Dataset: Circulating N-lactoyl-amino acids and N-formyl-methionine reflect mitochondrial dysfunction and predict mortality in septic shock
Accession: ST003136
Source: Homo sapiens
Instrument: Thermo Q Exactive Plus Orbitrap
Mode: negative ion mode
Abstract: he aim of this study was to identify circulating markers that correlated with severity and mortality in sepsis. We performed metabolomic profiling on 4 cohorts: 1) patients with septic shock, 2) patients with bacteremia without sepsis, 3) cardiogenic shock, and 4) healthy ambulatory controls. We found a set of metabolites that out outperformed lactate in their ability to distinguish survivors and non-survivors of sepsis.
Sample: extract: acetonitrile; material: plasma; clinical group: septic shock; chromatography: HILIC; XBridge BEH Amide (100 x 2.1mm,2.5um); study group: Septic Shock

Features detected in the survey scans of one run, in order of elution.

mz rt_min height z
171.066 1.97 3.0e4 -
165.056 1.99 7.0e5 1
80.917 1.99 6.8e5 -
78.919 1.99 5.8e5 -
159.103 1.99 4.8e5 -
134.895 1.99 3.4e5 -
136.892 1.99 1.1e5 -
311.223 1.99 6.0e4 -
147.045 1.99 4.8e4 -
211.062 1.99 4.6e4 -
136.991 1.99 4.2e4 -
190.051 1.99 3.9e4 -
100.986 1.99 3.8e4 -
171.056 1.99 3.7e4 -
557.328 1.99 3.7e4 -
174.056 1.99 3.0e4 -
156.991 2.01 2.9e5 -
173.046 2.01 1.0e5 -
125.036 2.01 8.4e4 -
142.087 2.01 5.1e4 -
183.066 2.01 4.2e4 -
163.051 2.01 3.3e4 -
342.975 2.03 5.0e5 1
151.040 2.03 2.2e5 -
476.931 2.03 1.9e5 -
478.929 2.03 1.2e5 -
474.934 2.03 9.7e4 -
412.985 2.03 6.3e4 -
410.987 2.03 6.1e4 -
429.234 2.03 4.1e4 -
392.289 2.05 1.0e5 -
210.104 2.05 9.2e4 -
243.766 2.05 5.6e4 -
351.019 2.05 5.2e4 -
305.680 2.05 4.6e4 -
117.046 2.05 4.6e4 -
242.970 2.05 3.1e4 -
885.550 2.07 1.2e5 1
331.130 2.07 7.1e4 -
233.067 2.07 7.0e4 -
353.018 2.07 5.0e4 -
293.008 2.07 4.9e4 -
254.970 2.07 4.7e4 -
291.010 2.07 4.5e4 -
252.972 2.07 4.4e4 -
470.991 2.07 3.5e4 -
176.905 2.07 3.4e4 -
286.740 2.07 3.2e4 -
174.907 2.07 3.2e4 -
127.040 2.09 7.9e4 -
258.982 2.09 5.1e4 -
160.106 2.09 4.4e4 -
346.106 2.09 3.6e4 -
179.844 2.11 1.5e5 -
266.919 2.11 7.2e4 -
176.850 2.11 6.9e4 -
409.013 2.11 6.8e4 -
160.922 2.11 5.7e4 -
663.165 2.11 5.4e4 -
211.047 2.11 4.3e4 -
182.819 2.11 4.0e4 -
306.678 2.11 3.2e4 -
388.026 2.11 3.2e4 -
451.080 2.11 2.9e4 -
218.896 2.13 7.1e5 -
337.004 2.13 5.8e5 1
115.004 2.13 5.8e5 -
505.981 2.13 5.1e5 1
179.868 2.13 5.0e5 -
175.872 2.13 4.7e5 -
220.894 2.13 3.9e5 -
274.823 2.13 2.1e5 -
200.797 2.13 2.0e5 -
411.011 2.13 1.8e5 -
181.842 2.13 1.6e5 -
78.942 2.13 1.3e5 -
205.901 2.13 1.0e5 -
179.930 2.13 1.0e5 -
411.056 2.13 9.8e4 -
413.054 2.13 9.6e4 -
471.212 2.13 8.0e4 -
473.209 2.13 7.8e4 -
226.961 2.13 7.8e4 -
264.921 2.13 7.2e4 -
224.963 2.13 6.9e4 -
292.028 2.13 6.5e4 -
255.966 2.13 6.4e4 -
253.968 2.13 6.1e4 -
290.030 2.13 5.9e4 -
382.065 2.13 5.8e4 -
291.084 2.13 5.8e4 -
260.980 2.13 5.7e4 -
373.773 2.13 5.7e4 -
661.168 2.13 5.4e4 -
298.687 2.13 5.3e4 -
393.024 2.13 5.1e4 -
371.775 2.13 4.8e4 -
360.872 2.13 4.6e4 -
279.778 2.13 4.6e4 -
509.974 2.13 4.6e4 -
304.681 2.13 4.5e4 -
201.991 2.13 4.3e4 -
515.061 2.13 4.2e4 -
203.903 2.13 4.1e4 -
207.899 2.13 3.9e4 -
680.156 2.13 3.8e4 -
373.102 2.13 3.6e4 -
449.082 2.13 3.5e4 -
656.273 2.13 3.0e4 -
317.099 2.13 3.0e4 -
78.910 2.13 3.0e4 -
574.252 2.15 4.5e5 1
198.799 2.15 4.0e5 -
216.898 2.15 3.9e5 -
276.820 2.15 2.3e5 -
196.801 2.15 1.9e5 -
435.134 2.15 1.4e5 1
78.943 2.15 9.2e4 -
224.763 2.15 8.2e4 -
415.055 2.15 8.0e4 -
169.850 2.15 7.8e4 -
272.825 2.15 7.0e4 -
380.727 2.15 5.4e4 -
376.731 2.15 5.3e4 -
228.954 2.15 5.0e4 -
78.915 2.15 4.8e4 -
336.160 2.15 4.7e4 -
259.794 2.15 4.5e4 -
624.249 2.15 4.3e4 -
257.796 2.15 4.3e4 -
199.993 2.15 4.2e4 -
427.097 2.15 4.1e4 -
318.985 2.15 4.0e4 -
257.078 2.15 3.7e4 -
302.682 2.15 3.7e4 -
281.776 2.15 3.7e4 -
425.082 2.15 3.4e4 -
248.768 2.15 3.3e4 -
676.160 2.15 3.3e4 -
375.605 2.15 3.0e4 -
302.705 2.15 3.0e4 -
609.887 2.15 3.0e4 -
71.014 2.17 1.7e5 -
111.045 2.17 1.6e5 -
356.876 2.17 1.4e5 -
358.874 2.17 1.4e5 -
598.251 2.17 1.3e5 1
604.281 2.17 1.1e5 1
181.928 2.17 8.7e4 -
284.733 2.17 8.3e4 -
413.009 2.17 7.2e4 -
600.270 2.17 7.1e4 1
278.818 2.17 7.0e4 -
678.157 2.17 6.3e4 -
391.025 2.17 6.3e4 -
162.920 2.17 6.1e4 -
861.550 2.17 5.3e4 -
226.956 2.17 5.0e4 -
375.771 2.17 4.7e4 -
517.058 2.17 4.7e4 -
354.878 2.17 4.6e4 -
296.688 2.17 4.6e4 -
529.961 2.17 4.2e4 -
579.254 2.17 4.0e4 -
444.052 2.17 3.9e4 -
736.199 2.17 3.6e4 -
477.150 2.17 3.6e4 -
346.015 2.17 3.5e4 -
429.095 2.17 3.5e4 -
597.188 2.17 3.5e4 -
344.017 2.17 3.1e4 -
416.022 2.17 3.1e4 -
375.100 2.17 3.1e4 -
140.986 2.17 3.0e4 -
230.978 2.19 4.5e5 1
133.066 2.19 2.5e5 -
529.181 2.19 1.6e5 1
378.729 2.19 7.6e4 -
178.848 2.19 7.5e4 -
602.287 2.19 7.5e4 1
417.052 2.19 6.9e4 -
167.852 2.19 6.5e4 -
194.997 2.19 5.7e4 -
442.054 2.19 4.1e4 -
192.944 2.19 3.8e4 -
345.000 2.19 3.7e4 -
321.046 2.19 3.2e4 -
254.623 2.22 5.8e5 -
268.931 2.22 9.1e4 -
220.767 2.22 5.4e4 -
182.840 2.22 3.8e4 -
569.252 2.22 3.6e4 -
604.362 2.22 3.5e4 -
190.946 2.22 3.4e4 -
562.334 2.22 3.3e4 -
119.050 2.22 3.0e4 -
273.972 2.24 6.1e5 1
582.378 2.24 3.7e5 1
222.765 2.24 1.2e5 -
117.071 2.24 9.0e4 -
270.928 2.24 8.9e4 -
286.731 2.24 8.9e4 -
510.253 2.24 5.3e4 -
282.735 2.24 3.8e4 -
189.004 2.26 3.9e5 1
117.019 2.26 2.8e5 -
161.009 2.26 1.6e5 -
318.017 2.26 5.0e4 -
91.056 2.26 4.4e4 -
194.056 2.26 3.9e4 -
256.628 2.26 3.2e4 -
585.331 2.26 3.2e4 -
580.363 2.28 4.0e5 1
111.020 2.28 2.0e5 -
221.118 2.28 2.0e5 -
600.331 2.28 8.9e4 1
118.911 2.28 6.6e4 -
563.347 2.28 6.1e4 -
316.019 2.28 5.4e4 -
197.057 2.28 5.3e4 -
527.963 2.28 3.3e4 -
568.362 2.28 3.1e4 -
578.347 2.30 5.5e5 1
113.036 2.30 1.1e5 -
538.335 2.30 9.9e4 -
321.003 2.30 7.9e4 -
106.044 2.32 7.1e4 -
105.038 2.32 5.4e4 -
174.044 2.34 1.8e5 1
165.894 2.34 1.5e5 -
561.331 2.34 9.3e4 -
319.005 2.34 8.9e4 -
136.878 2.34 7.1e4 -
138.875 2.34 6.6e4 -
199.109 2.34 5.9e4 -
120.909 2.34 5.8e4 -
596.358 2.34 4.6e4 -
580.326 2.34 3.8e4 -
143.046 2.34 3.6e4 -
239.079 2.34 3.0e4 -
267.124 2.36 4.4e5 1
537.331 2.36 3.3e5 -
174.056 2.36 2.8e5 1
524.278 2.36 2.2e5 1
556.326 2.36 1.9e5 1
480.310 2.36 1.5e5 1
163.897 2.36 1.4e5 -
124.040 2.36 9.1e4 -
167.083 2.36 8.9e4 -
183.027 2.36 8.0e4 -
136.892 2.36 8.0e4 -
552.331 2.36 6.7e4 -
540.331 2.36 6.5e4 1
173.036 2.36 5.7e4 -
113.061 2.36 5.1e4 -
370.135 2.36 4.1e4 -
199.134 2.36 3.6e4 -
139.051 2.36 3.6e4 -
448.037 2.36 3.6e4 -
242.985 2.36 3.5e4 -
135.895 2.36 3.4e4 -
409.236 2.36 3.3e4 -
207.051 2.36 3.0e4 -
204.067 2.38 2.9e5 1
150.056 2.38 2.8e5 1
134.895 2.38 2.7e5 -
256.133 2.38 2.3e5 2
130.066 2.38 1.9e5 -
181.051 2.38 6.7e4 -
530.302 2.38 5.4e4 -
500.279 2.40 1.6e5 1
113.024 2.40 1.6e5 -
160.040 2.40 7.3e4 -
85.066 2.40 4.9e4 -
194.043 2.42 7.2e4 -
275.056 2.42 3.2e4 -
478.294 2.44 1.2e5 1
146.966 2.44 1.0e5 -
110.036 2.44 4.8e4 -
119.947 2.44 3.8e4 -
74.962 2.44 3.6e4 -
279.024 2.44 3.5e4 -
216.028 2.44 3.0e4 -
92.928 2.46 4.7e4 -
250.020 2.46 4.3e4 -
94.925 2.46 3.2e4 -
308.992 2.49 1.2e5 -
306.994 2.49 1.2e5 -
303.172 2.49 4.7e4 -
498.263 2.49 4.6e4 -
476.278 2.51 1.8e5 1
145.014 2.51 1.1e5 -
512.269 2.51 1.1e5 1
142.996 2.51 6.5e4 -
256.967 2.51 4.0e4 -
526.315 2.51 3.5e4 -
353.073 2.51 3.3e4 -
263.044 2.53 2.2e5 -
96.970 2.53 1.9e5 -
452.279 2.53 1.3e5 1
187.024 2.53 1.3e5 -
169.123 2.53 1.2e5 -
98.967 2.53 6.9e4 -
258.044 2.53 3.8e4 -
122.036 2.53 3.6e4 -
175.985 2.53 3.1e4 -
149.028 2.55 4.2e5 -
175.098 2.55 3.8e5 1
145.051 2.55 3.0e5 1
99.007 2.55 2.5e5 -
84.009 2.55 2.1e5 -
236.093 2.55 1.8e5 -
227.068 2.55 1.7e5 -
469.227 2.55 1.0e5 -
265.041 2.55 7.9e4 -
166.039 2.55 6.5e4 -
128.072 2.55 5.0e4 -
215.032 2.55 4.4e4 -
299.025 2.55 4.4e4 -
166.051 2.55 4.3e4 -
227.129 2.55 4.0e4 -
112.999 2.55 3.8e4 -
163.018 2.55 3.5e4 -
238.078 2.55 3.5e4 -
143.083 2.55 3.0e4 -
328.162 2.57 3.8e5 2
76.970 2.57 3.4e5 -
139.007 2.57 2.4e5 -
471.242 2.57 2.2e5 1
196.994 2.57 2.2e5 -
154.947 2.57 1.9e5 -
176.984 2.57 1.9e5 -
71.014 2.57 1.9e5 -
192.067 2.57 1.9e5 -
209.046 2.57 1.8e5 -
206.082 2.57 1.6e5 1
173.958 2.57 1.5e5 -
283.109 2.57 1.4e5 -
181.010 2.57 1.4e5 -
230.103 2.57 1.1e5 -
103.015 2.57 1.1e5 -
134.973 2.57 1.0e5 -
199.098 2.57 1.0e5 -
232.979 2.57 9.7e4 -
213.086 2.57 9.3e4 -
254.961 2.57 8.5e4 -
174.955 2.57 8.5e4 -
246.981 2.57 8.5e4 -
344.157 2.57 7.0e4 2
175.051 2.57 7.0e4 -
96.978 2.57 6.6e4 -
188.939 2.57 6.1e4 -
169.087 2.57 5.9e4 -
287.088 2.57 5.8e4 -
220.945 2.57 5.8e4 -
171.066 2.57 5.5e4 -
198.966 2.57 5.4e4 -
199.007 2.57 5.3e4 -
187.098 2.57 5.3e4 -
195.115 2.57 5.3e4 -
223.020 2.57 5.1e4 -
182.989 2.57 5.0e4 -
315.136 2.57 5.0e4 -
156.955 2.57 4.6e4 -
200.986 2.57 4.5e4 -
237.062 2.57 4.5e4 -
184.000 2.57 4.5e4 -
204.913 2.57 4.5e4 -
120.017 2.57 4.4e4 -
245.103 2.57 3.7e4 -
201.113 2.57 3.6e4 -
297.207 2.57 3.6e4 -
227.093 2.57 3.4e4 -
262.955 2.57 3.3e4 -
286.974 2.57 3.1e4 -
657.332 2.57 2.9e4 -
119.017 2.59 6.4e5 1
514.285 2.59 2.9e5 1
218.031 2.59 2.5e5 -
127.999 2.59 2.3e5 -
202.109 2.59 1.4e5 -
204.971 2.59 1.4e5 -
295.112 2.59 1.3e5 2
143.035 2.59 1.1e5 -
179.038 2.59 1.1e5 -
95.981 2.59 1.1e5 -
157.051 2.59 9.5e4 -
88.004 2.59 9.4e4 -
181.087 2.59 8.2e4 -
166.984 2.59 7.3e4 -
106.059 2.59 7.0e4 -
296.617 2.59 6.9e4 -
122.025 2.59 6.8e4 -
122.976 2.59 6.8e4 -
114.056 2.59 6.7e4 -
100.986 2.59 6.7e4 -
102.020 2.59 6.5e4 -
331.177 2.59 6.4e4 -
253.108 2.59 6.3e4 -
164.978 2.59 5.9e4 -
